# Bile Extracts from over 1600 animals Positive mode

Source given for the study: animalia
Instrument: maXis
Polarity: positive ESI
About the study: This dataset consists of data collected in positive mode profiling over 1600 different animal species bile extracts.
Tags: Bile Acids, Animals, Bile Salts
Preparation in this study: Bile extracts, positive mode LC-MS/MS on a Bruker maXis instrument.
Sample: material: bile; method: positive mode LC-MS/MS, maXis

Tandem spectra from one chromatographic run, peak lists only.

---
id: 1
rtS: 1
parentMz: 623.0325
mz: [287.946, 331.951, 351.958, 393.968, 413.977, 415.973, 455.988, 457.987, 475.996, 477.988, 540.006, 541.006, 558.018, 623.032]
intensity: [66, 142, 85, 199, 149, 166, 206, 73, 228, 378, 999, 130, 311, 927]

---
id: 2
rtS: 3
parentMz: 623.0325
mz: [289.948, 331.952, 351.960, 393.968, 395.963, 413.977, 415.969, 455.987, 475.992, 477.990, 540.006, 541.006, 558.018, 623.033]
intensity: [70, 134, 81, 224, 55, 135, 169, 181, 214, 354, 999, 109, 309, 931]

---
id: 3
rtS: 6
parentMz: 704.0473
mz: [158.028, 468.489, 601.996, 602.044, 606.567, 609.559, 643.878, 643.938, 644.012, 645.005, 685.967]
intensity: [52, 58, 170, 91, 57, 53, 56, 216, 999, 119, 95]

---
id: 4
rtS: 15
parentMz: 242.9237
mz: [104.104, 105.108, 109.002, 112.050, 126.061, 150.066, 168.076, 169.082, 181.103, 181.125, 182.079, 224.080, 224.107]
intensity: [514, 69, 88, 47, 63, 165, 999, 68, 56, 48, 45, 64, 48]

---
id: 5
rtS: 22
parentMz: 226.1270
mz: [95.061, 97.027, 109.028, 112.050, 113.079, 119.037, 123.083, 125.071, 137.048, 154.077, 181.129, 209.098, 209.125, 210.133]
intensity: [119, 142, 135, 101, 105, 114, 139, 456, 257, 328, 130, 369, 999, 203]

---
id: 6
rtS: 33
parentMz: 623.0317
mz: [289.941, 331.954, 351.952, 353.954, 393.972, 413.976, 415.974, 455.986, 475.992, 477.986, 540.005, 541.007, 558.017, 623.031]
intensity: [71, 149, 107, 64, 234, 131, 133, 224, 220, 399, 999, 84, 305, 914]

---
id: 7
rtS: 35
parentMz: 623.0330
mz: [289.939, 331.953, 351.959, 393.970, 413.974, 415.973, 455.984, 457.982, 475.992, 477.990, 540.006, 541.009, 558.013, 623.033]
intensity: [95, 118, 100, 315, 174, 188, 210, 87, 316, 394, 972, 119, 339, 999]

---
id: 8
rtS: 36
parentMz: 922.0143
mz: [212.989, 306.057, 396.971, 472.931, 845.127, 922.016]
intensity: [51, 51, 56, 50, 60, 999]

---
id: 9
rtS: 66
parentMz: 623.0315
mz: [331.952, 351.962, 353.953, 373.962, 393.970, 413.974, 415.974, 455.987, 475.992, 477.988, 540.007, 541.009, 558.017, 623.031]
intensity: [150, 96, 71, 68, 290, 171, 128, 229, 270, 371, 999, 120, 323, 979]

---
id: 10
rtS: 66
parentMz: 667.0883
mz: [478.002, 540.011, 621.939, 622.032, 622.977, 623.030]
intensity: [40, 108, 123, 999, 112, 94]

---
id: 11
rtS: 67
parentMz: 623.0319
mz: [287.947, 289.943, 331.950, 351.954, 393.968, 413.976, 415.971, 455.985, 475.995, 477.989, 540.006, 541.008, 558.012, 623.033]
intensity: [66, 66, 130, 85, 222, 154, 131, 224, 262, 387, 999, 136, 293, 919]

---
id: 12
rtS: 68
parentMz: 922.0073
mz: [468.103, 565.944, 677.932, 691.062, 814.975, 818.968, 922.006]
intensity: [40, 46, 44, 46, 44, 48, 999]

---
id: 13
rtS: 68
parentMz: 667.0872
mz: [477.986, 478.967, 495.970, 540.000, 558.010, 621.843, 621.922, 622.034, 622.893, 623.043]
intensity: [63, 55, 43, 115, 83, 84, 85, 999, 59, 201]

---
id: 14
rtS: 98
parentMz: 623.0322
mz: [289.941, 331.953, 351.960, 393.967, 413.977, 415.975, 455.990, 457.979, 475.992, 477.988, 540.006, 541.007, 558.016, 623.032]
intensity: [77, 129, 106, 275, 177, 138, 229, 86, 278, 427, 999, 122, 330, 931]

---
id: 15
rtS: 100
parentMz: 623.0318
mz: [289.940, 331.951, 351.960, 393.971, 413.978, 415.971, 455.987, 457.980, 475.992, 477.988, 540.006, 541.007, 558.018, 623.031]
intensity: [98, 122, 103, 243, 149, 134, 190, 63, 220, 409, 999, 104, 333, 894]

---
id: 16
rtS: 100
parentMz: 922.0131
mz: [605.225, 610.117, 789.976, 922.012]
intensity: [39, 39, 69, 999]

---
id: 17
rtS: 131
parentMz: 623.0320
mz: [289.940, 331.950, 351.960, 393.971, 413.979, 415.974, 455.985, 457.982, 475.993, 477.989, 540.007, 541.009, 558.018, 623.033]
intensity: [86, 157, 99, 236, 149, 153, 232, 86, 260, 491, 999, 157, 392, 988]

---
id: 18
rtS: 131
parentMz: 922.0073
mz: [298.121, 329.143]
intensity: [935, 999]

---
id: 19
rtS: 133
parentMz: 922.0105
mz: [374.853, 443.137, 453.932, 533.174, 597.571, 789.945, 922.016]
intensity: [38, 40, 45, 44, 41, 40, 999]

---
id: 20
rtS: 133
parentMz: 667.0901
mz: [223.938, 267.046, 289.941, 440.960, 479.917, 539.925, 539.998, 541.007, 621.924, 622.026, 623.035]
intensity: [46, 59, 46, 49, 49, 61, 82, 44, 111, 999, 288]

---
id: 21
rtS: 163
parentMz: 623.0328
mz: [289.944, 331.955, 351.958, 393.970, 413.972, 415.968, 455.985, 457.983, 475.993, 477.990, 540.006, 541.006, 558.017, 623.033]
intensity: [71, 137, 129, 274, 144, 153, 233, 83, 279, 385, 999, 126, 325, 822]

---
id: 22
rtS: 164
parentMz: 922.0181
mz: [148.113, 301.077, 302.075, 547.053, 677.964, 738.213, 834.768, 919.282, 922.028]
intensity: [40, 234, 52, 42, 41, 39, 41, 41, 999]

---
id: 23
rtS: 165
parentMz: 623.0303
mz: [289.943, 331.955, 351.962, 393.971, 413.976, 415.974, 455.987, 457.981, 475.995, 477.988, 540.005, 541.003, 558.013, 623.032]
intensity: [103, 124, 85, 270, 162, 139, 182, 61, 211, 374, 999, 95, 328, 931]

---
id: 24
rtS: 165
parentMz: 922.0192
mz: [190.138, 251.066, 301.078, 422.130, 562.620, 571.030, 922.014]
intensity: [57, 60, 161, 50, 52, 56, 999]

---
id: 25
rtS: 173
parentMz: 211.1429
mz: [98.059, 110.062, 114.091, 115.092, 122.086, 138.125, 139.129, 154.071, 155.150, 183.146, 195.078, 195.096, 195.120, 211.141]
intensity: [110, 199, 410, 83, 68, 557, 98, 303, 93, 181, 67, 79, 101, 999]

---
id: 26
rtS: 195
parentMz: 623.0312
mz: [289.941, 331.953, 351.960, 353.954, 393.969, 413.979, 415.971, 455.986, 475.993, 477.990, 540.004, 541.011, 558.017, 623.030]
intensity: [73, 130, 96, 61, 205, 152, 171, 209, 227, 349, 999, 115, 331, 928]

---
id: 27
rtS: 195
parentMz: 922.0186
mz: [122.087, 190.117, 264.141, 304.161, 318.177, 469.188, 524.199, 530.256, 619.486, 678.983, 740.724, 790.006, 901.831, 922.010]
intensity: [59, 60, 57, 58, 52, 66, 50, 49, 63, 50, 50, 58, 52, 999]

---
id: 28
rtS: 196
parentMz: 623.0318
mz: [289.942, 331.953, 351.956, 393.970, 413.976, 415.971, 455.985, 457.980, 475.993, 477.989, 540.007, 541.007, 558.015, 623.032]
intensity: [73, 132, 85, 276, 149, 147, 223, 70, 272, 467, 999, 106, 312, 893]

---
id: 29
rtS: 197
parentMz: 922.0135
mz: [302.144, 373.172, 455.141, 565.201, 623.384, 790.008, 791.625, 922.016]
intensity: [63, 58, 59, 45, 45, 61, 54, 999]

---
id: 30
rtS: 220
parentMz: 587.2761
mz: [489.301, 490.312, 507.242, 507.327, 508.328, 509.339]
intensity: [190, 83, 68, 999, 325, 46]

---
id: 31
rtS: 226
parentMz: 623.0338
mz: [289.942, 331.951, 351.956, 393.964, 413.974, 415.973, 455.987, 475.995, 477.992, 539.893, 540.006, 541.006, 558.016, 623.033]
intensity: [68, 124, 86, 242, 129, 137, 219, 217, 410, 67, 999, 102, 286, 783]

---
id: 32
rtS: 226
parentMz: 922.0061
mz: [132.109, 138.046, 161.087, 175.030, 303.216, 357.245, 433.221, 548.284, 554.210, 600.089, 813.240, 922.019]
intensity: [53, 47, 47, 59, 58, 48, 57, 45, 45, 49, 47, 999]

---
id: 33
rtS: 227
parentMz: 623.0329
mz: [289.941, 331.952, 351.961, 393.971, 413.975, 415.972, 455.985, 457.987, 475.994, 477.987, 540.008, 541.015, 558.016, 623.032]
intensity: [69, 143, 87, 299, 172, 142, 188, 77, 201, 423, 999, 105, 336, 851]

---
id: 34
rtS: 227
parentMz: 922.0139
mz: [213.090, 366.167, 419.055, 422.182, 699.293, 749.690, 920.461, 922.016]
intensity: [53, 49, 65, 59, 49, 56, 51, 999]

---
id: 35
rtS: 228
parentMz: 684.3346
mz: [139.085, 158.969, 167.024, 187.103, 276.005, 492.087, 539.864, 585.368, 602.365, 604.385, 605.392, 622.042, 665.240, 667.332]
intensity: [69, 73, 101, 66, 63, 64, 58, 63, 69, 999, 355, 237, 63, 68]

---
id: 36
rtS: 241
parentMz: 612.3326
mz: [152.054, 171.078, 411.212, 415.086, 496.372, 514.326, 531.269, 532.375, 533.374, 534.350, 552.233, 558.255, 570.227, 609.263]
intensity: [67, 70, 70, 76, 69, 82, 64, 999, 340, 153, 99, 116, 85, 167]

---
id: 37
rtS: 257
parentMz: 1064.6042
mz: [337.252, 338.255, 462.266, 463.267, 464.272, 480.278, 481.279, 482.272, 498.286, 499.289, 500.291, 516.299, 517.302, 984.641]
intensity: [91, 41, 999, 255, 70, 523, 130, 44, 409, 100, 42, 173, 56, 64]

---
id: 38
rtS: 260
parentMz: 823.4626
mz: [397.308, 415.319, 416.322, 433.329, 434.332, 435.335, 451.341, 469.351, 470.354, 495.278, 513.287, 514.289, 531.299, 549.309]
intensity: [105, 966, 280, 999, 288, 52, 171, 148, 47, 125, 196, 62, 85, 80]

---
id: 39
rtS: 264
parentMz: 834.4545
mz: [415.319, 416.323, 433.329, 434.333, 451.340, 469.350, 473.323, 474.328, 491.333, 492.335, 495.274, 513.289, 571.291, 572.293]
intensity: [999, 310, 979, 265, 203, 332, 527, 116, 691, 258, 111, 215, 330, 130]

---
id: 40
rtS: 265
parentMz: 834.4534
mz: [397.311, 415.318, 416.324, 433.329, 434.335, 451.343, 469.349, 473.321, 474.327, 491.334, 492.340, 513.289, 571.293, 572.293]
intensity: [99, 999, 236, 890, 250, 176, 217, 496, 99, 591, 173, 112, 272, 108]

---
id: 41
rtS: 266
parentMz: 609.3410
mz: [159.098, 201.159, 253.195, 255.209, 281.220, 295.229, 361.287, 379.307, 397.309, 398.309, 415.318, 416.326, 433.334, 434.333]
intensity: [125, 53, 198, 86, 117, 53, 74, 120, 336, 92, 999, 315, 282, 100]

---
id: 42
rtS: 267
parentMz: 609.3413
mz: [107.083, 159.100, 253.190, 281.231, 379.299, 380.286, 397.311, 398.314, 415.240, 415.319, 416.318, 433.330, 434.335, 458.327]
intensity: [86, 70, 156, 90, 212, 76, 478, 119, 90, 999, 450, 303, 137, 80]

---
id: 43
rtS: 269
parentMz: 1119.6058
mz: [415.318, 416.317, 433.325, 451.345, 469.347, 470.352, 473.323, 474.330, 491.336, 492.339, 566.333, 571.294, 572.307, 573.291]
intensity: [317, 201, 224, 134, 258, 149, 802, 325, 999, 420, 163, 556, 150, 161]

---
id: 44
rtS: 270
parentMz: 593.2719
mz: [142.937, 253.193, 281.222, 379.296, 397.308, 415.325, 440.316, 458.323, 459.278, 459.334, 473.328, 515.352, 591.258, 593.276]
intensity: [93, 66, 48, 56, 34, 62, 31, 26, 43, 32, 34, 76, 34, 999]

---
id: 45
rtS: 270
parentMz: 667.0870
mz: [539.998, 622.029, 623.034]
intensity: [118, 999, 142]

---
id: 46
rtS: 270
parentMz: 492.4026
mz: [111.078, 157.102, 173.130, 227.182, 239.177, 251.175, 253.197, 281.226, 393.309, 397.305, 411.319, 415.316, 474.397, 492.396]
intensity: [734, 107, 118, 217, 138, 160, 157, 138, 139, 162, 160, 113, 206, 999]

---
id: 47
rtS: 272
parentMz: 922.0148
mz: [433.327, 449.253, 451.242, 453.195, 474.320, 491.330, 492.310, 588.275, 593.257, 594.280, 595.292, 789.976, 843.106, 922.007]
intensity: [78, 203, 104, 59, 53, 105, 69, 53, 105, 90, 58, 60, 58, 999]

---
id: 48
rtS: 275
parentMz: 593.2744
mz: [128.067, 142.937, 159.113, 189.040, 253.198, 283.240, 346.241, 361.283, 379.301, 415.301, 458.317, 459.290, 591.237, 593.275]
intensity: [24, 66, 20, 18, 33, 26, 22, 23, 34, 18, 29, 19, 22, 999]

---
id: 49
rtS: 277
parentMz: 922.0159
mz: [141.042, 201.052, 215.137, 314.184, 444.253, 560.260, 587.272, 593.269, 594.283, 612.362, 752.388, 922.009]
intensity: [61, 66, 57, 57, 59, 57, 66, 113, 84, 59, 55, 999]

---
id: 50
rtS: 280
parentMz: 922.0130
mz: [191.076, 298.171, 325.104, 342.933, 418.169, 473.302, 474.341, 477.285, 507.306, 593.272, 645.198, 867.886, 922.016]
intensity: [60, 63, 53, 61, 59, 55, 53, 56, 53, 143, 59, 54, 999]

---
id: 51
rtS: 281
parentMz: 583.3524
mz: [159.115, 419.205, 421.192, 421.225, 433.226, 435.238, 529.234, 529.315, 530.313, 531.305, 539.243]
intensity: [44, 99, 70, 51, 69, 66, 90, 999, 269, 50, 41]

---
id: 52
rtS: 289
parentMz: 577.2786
mz: [140.068, 142.907, 142.937, 184.073, 399.320, 401.289, 415.305, 437.312, 457.320, 476.333, 477.353, 492.331, 575.258, 577.277]
intensity: [40, 27, 177, 25, 28, 20, 20, 19, 66, 23, 19, 19, 47, 999]

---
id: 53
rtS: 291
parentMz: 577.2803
mz: [142.937, 159.113, 201.172, 253.200, 337.248, 381.310, 399.329, 447.282, 457.316, 458.343, 477.299, 477.356, 544.322, 577.276]
intensity: [196, 27, 19, 19, 26, 26, 20, 21, 21, 25, 27, 19, 23, 999]

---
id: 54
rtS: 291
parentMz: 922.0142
mz: [276.140, 475.324, 577.273, 578.231, 579.267, 593.281, 922.009]
intensity: [54, 64, 161, 52, 56, 63, 999]

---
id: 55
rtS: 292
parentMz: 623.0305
mz: [289.944, 331.951, 351.959, 393.970, 413.974, 415.969, 455.991, 457.986, 475.996, 477.989, 540.007, 541.011, 558.020, 623.032]
intensity: [95, 149, 102, 242, 119, 147, 222, 78, 281, 437, 999, 141, 361, 965]

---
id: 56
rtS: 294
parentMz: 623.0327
mz: [289.940, 331.951, 351.960, 393.968, 413.975, 415.971, 455.989, 457.981, 475.994, 477.991, 540.006, 541.012, 558.020, 623.030]
intensity: [101, 109, 91, 245, 174, 154, 245, 85, 204, 386, 999, 107, 372, 846]

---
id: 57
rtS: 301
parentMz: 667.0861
mz: [126.088, 170.078, 184.080, 338.175, 351.958, 415.243, 540.014, 621.849, 621.927, 622.026, 623.026]
intensity: [41, 45, 46, 43, 43, 44, 84, 51, 105, 999, 134]

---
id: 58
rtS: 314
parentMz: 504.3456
mz: [149.128, 159.116, 177.067, 213.165, 253.187, 254.196, 255.210, 281.226, 295.244, 415.262, 433.211, 433.282, 434.289, 435.283]
intensity: [129, 155, 141, 185, 390, 188, 155, 206, 179, 236, 187, 999, 415, 267]

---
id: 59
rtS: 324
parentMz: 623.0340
mz: [287.948, 289.941, 331.953, 351.958, 393.969, 413.976, 415.969, 455.984, 475.992, 477.989, 540.006, 541.000, 558.015, 623.029]
intensity: [61, 90, 133, 63, 257, 123, 155, 121, 199, 403, 999, 109, 311, 903]

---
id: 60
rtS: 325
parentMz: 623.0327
mz: [289.945, 331.953, 351.954, 353.957, 393.971, 413.978, 415.971, 455.986, 475.988, 477.988, 540.005, 541.008, 558.020, 623.030]
intensity: [76, 117, 68, 86, 280, 134, 197, 254, 239, 362, 999, 124, 374, 772]

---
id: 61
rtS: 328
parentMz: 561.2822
mz: [104.106, 116.988, 140.061, 142.889, 142.911, 142.938, 161.125, 298.885, 337.238, 382.293, 441.314, 442.329, 444.948, 561.286]
intensity: [57, 56, 105, 56, 98, 999, 80, 58, 66, 63, 59, 73, 57, 152]

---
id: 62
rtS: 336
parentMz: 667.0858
mz: [104.100, 135.002, 142.939, 164.072, 168.140, 313.252, 417.220, 472.839, 473.265, 474.274, 477.987, 539.990, 622.029, 623.040]
intensity: [87, 51, 51, 55, 56, 63, 55, 49, 56, 50, 73, 103, 999, 163]

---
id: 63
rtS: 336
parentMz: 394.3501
mz: [121.107, 135.093, 149.019, 149.037, 181.052, 184.068, 305.241, 305.296, 306.295, 334.248, 334.318, 335.325, 357.242, 392.315]
intensity: [60, 54, 93, 78, 54, 101, 101, 127, 75, 129, 999, 377, 54, 57]

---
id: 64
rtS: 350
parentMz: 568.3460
mz: [104.105, 124.998, 135.002, 155.079, 184.071, 185.075, 216.997, 385.264, 415.330, 473.260, 473.332, 491.257, 491.306, 491.347]
intensity: [337, 64, 101, 59, 999, 93, 56, 70, 78, 61, 67, 56, 98, 89]

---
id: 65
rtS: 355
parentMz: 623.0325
mz: [287.948, 289.938, 331.953, 351.963, 393.970, 413.973, 415.972, 455.982, 475.994, 477.990, 540.005, 541.012, 558.014, 623.032]
intensity: [81, 106, 136, 78, 264, 120, 170, 152, 227, 396, 932, 94, 339, 999]

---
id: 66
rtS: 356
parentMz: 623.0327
mz: [289.943, 331.954, 351.953, 393.974, 413.978, 415.971, 455.986, 457.979, 475.995, 477.989, 540.006, 541.010, 558.016, 623.034]
intensity: [106, 142, 91, 246, 197, 139, 219, 116, 204, 453, 999, 129, 357, 944]

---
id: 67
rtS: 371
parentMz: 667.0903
mz: [135.001, 348.949, 460.193, 471.253, 471.289, 472.286, 539.963, 540.020, 565.401, 621.825, 621.872, 621.908, 622.034, 623.029]
intensity: [64, 51, 51, 153, 129, 82, 120, 111, 60, 76, 56, 121, 999, 82]

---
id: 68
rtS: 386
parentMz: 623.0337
mz: [289.942, 331.949, 351.956, 393.970, 413.978, 415.971, 455.989, 457.987, 475.995, 477.989, 540.003, 541.008, 558.014, 623.034]
intensity: [107, 125, 126, 294, 151, 181, 231, 98, 261, 460, 999, 143, 292, 962]

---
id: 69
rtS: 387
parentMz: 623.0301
mz: [289.941, 311.948, 331.955, 351.960, 393.971, 413.978, 415.972, 455.985, 475.995, 477.982, 540.006, 541.009, 558.018, 623.031]
intensity: [83, 62, 150, 80, 232, 152, 163, 258, 222, 378, 999, 99, 337, 694]

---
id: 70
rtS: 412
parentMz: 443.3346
mz: [182.152, 184.079, 207.138, 377.273, 426.200, 443.329]
intensity: [31, 31, 37, 46, 35, 999]

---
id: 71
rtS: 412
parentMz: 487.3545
mz: [95.083, 131.085, 184.071, 209.123, 333.957, 487.358]
intensity: [42, 48, 56, 38, 37, 999]

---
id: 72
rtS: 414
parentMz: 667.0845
mz: [97.036, 175.142, 307.222, 331.959, 341.184, 347.200, 477.991, 540.017, 622.031, 623.020, 663.490, 664.452]
intensity: [41, 43, 46, 48, 45, 175, 45, 100, 999, 170, 44, 94]

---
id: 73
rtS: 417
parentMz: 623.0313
mz: [289.940, 331.951, 351.963, 393.969, 413.972, 415.972, 455.989, 457.984, 475.991, 477.988, 540.006, 541.010, 558.020, 623.031]
intensity: [108, 144, 100, 233, 200, 146, 139, 81, 248, 437, 999, 101, 308, 805]

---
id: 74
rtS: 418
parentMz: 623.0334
mz: [290.929, 331.948, 351.957, 393.969, 413.975, 415.971, 455.989, 475.987, 477.991, 478.985, 540.006, 541.000, 558.016, 623.033]
intensity: [102, 182, 124, 181, 160, 194, 246, 236, 555, 87, 999, 159, 301, 972]

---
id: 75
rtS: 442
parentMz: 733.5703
mz: [135.002, 184.069, 186.078, 216.939, 313.234, 354.275, 375.305, 378.273, 379.195, 379.242, 379.279, 380.283]
intensity: [84, 224, 47, 43, 44, 44, 44, 999, 42, 111, 340, 73]

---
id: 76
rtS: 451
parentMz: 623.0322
mz: [289.940, 331.953, 351.965, 353.957, 393.970, 413.974, 415.975, 455.986, 475.983, 477.988, 540.007, 541.008, 558.016, 623.029]
intensity: [103, 136, 107, 80, 244, 148, 114, 287, 232, 504, 999, 134, 269, 961]

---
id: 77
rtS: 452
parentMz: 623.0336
mz: [331.951, 351.958, 393.972, 413.952, 413.976, 415.971, 455.985, 475.994, 477.991, 539.921, 540.008, 541.008, 558.018, 623.034]
intensity: [160, 108, 226, 98, 102, 144, 173, 271, 424, 105, 999, 162, 348, 927]

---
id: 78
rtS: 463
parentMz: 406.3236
mz: [98.986, 121.061, 135.002, 143.010, 184.072, 185.080, 264.261, 265.271, 278.288, 292.273, 361.332, 363.339, 404.297, 404.323]
intensity: [48, 47, 45, 45, 999, 75, 465, 118, 110, 64, 52, 43, 42, 42]

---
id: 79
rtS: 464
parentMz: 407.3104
mz: [124.999, 135.004, 184.071, 185.074, 264.269, 265.277, 278.281, 292.270, 292.294, 360.315, 407.314]
intensity: [105, 53, 999, 54, 445, 71, 78, 42, 49, 63, 93]

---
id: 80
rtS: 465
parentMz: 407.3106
mz: [121.104, 124.090, 125.000, 134.980, 135.002, 184.071, 185.073, 264.224, 264.266, 265.268, 278.263, 292.304, 346.201, 407.313]
intensity: [45, 47, 47, 73, 54, 999, 145, 55, 306, 135, 100, 98, 43, 89]

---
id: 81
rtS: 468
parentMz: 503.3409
mz: [104.943, 104.969, 122.960, 122.975, 180.114, 236.932, 242.852, 385.227, 485.321, 485.357, 486.301, 503.342]
intensity: [54, 80, 83, 126, 56, 55, 56, 54, 196, 104, 66, 999]

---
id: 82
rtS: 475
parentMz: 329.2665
mz: [125.000, 161.136, 184.019, 184.072, 185.076, 264.268, 265.271, 284.293]
intensity: [50, 57, 57, 999, 67, 639, 267, 63]

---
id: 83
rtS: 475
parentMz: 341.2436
mz: [107.085, 121.099, 124.996, 145.100, 173.101, 181.094, 184.071, 185.072, 185.137, 189.123, 228.241, 264.267, 265.269, 298.304]
intensity: [78, 71, 125, 74, 82, 66, 999, 100, 65, 65, 68, 388, 354, 113]

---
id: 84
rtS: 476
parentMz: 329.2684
mz: [124.995, 184.072, 185.076, 228.242, 264.265, 265.263, 327.071]
intensity: [68, 999, 71, 51, 504, 106, 51]

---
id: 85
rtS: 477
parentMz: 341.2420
mz: [124.999, 131.090, 133.095, 147.076, 166.073, 184.072, 185.075, 186.084, 213.106, 264.264, 265.214, 265.270, 269.214, 298.315]
intensity: [191, 83, 65, 59, 63, 999, 153, 52, 68, 355, 63, 292, 61, 161]

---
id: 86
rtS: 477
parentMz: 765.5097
mz: [135.001, 146.978, 184.071, 329.235, 514.399, 514.462, 515.461, 516.449, 638.333, 638.456, 639.448, 640.477, 697.521, 698.516]
intensity: [77, 256, 729, 81, 290, 985, 302, 113, 122, 999, 338, 99, 650, 208]

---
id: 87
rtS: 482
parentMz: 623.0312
mz: [289.935, 331.950, 351.957, 393.970, 413.970, 415.972, 455.989, 457.987, 475.999, 477.985, 478.968, 540.004, 558.021, 623.035]
intensity: [93, 125, 91, 319, 142, 228, 164, 120, 278, 388, 90, 999, 409, 965]

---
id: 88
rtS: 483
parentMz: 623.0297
mz: [287.945, 331.958, 351.958, 352.939, 393.967, 413.968, 415.976, 455.983, 475.993, 477.990, 540.005, 541.002, 558.022, 623.034]
intensity: [137, 235, 191, 90, 322, 133, 196, 239, 154, 381, 989, 167, 341, 999]

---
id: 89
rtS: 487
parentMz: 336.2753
mz: [95.080, 109.099, 124.994, 135.117, 149.118, 151.146, 184.037, 184.071, 185.076, 264.235, 264.268, 265.269, 266.274, 278.288]
intensity: [41, 50, 60, 70, 81, 48, 62, 999, 176, 148, 774, 195, 59, 109]

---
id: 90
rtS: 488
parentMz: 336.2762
mz: [184.074, 264.264, 265.274, 278.284]
intensity: [999, 350, 78, 164]

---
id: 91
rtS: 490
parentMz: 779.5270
mz: [146.979, 184.069, 200.948, 393.302, 528.477, 529.475, 638.449, 652.464, 653.415, 653.475, 654.483, 711.543, 712.529, 713.550]
intensity: [364, 497, 189, 86, 964, 539, 89, 999, 165, 466, 146, 770, 350, 177]
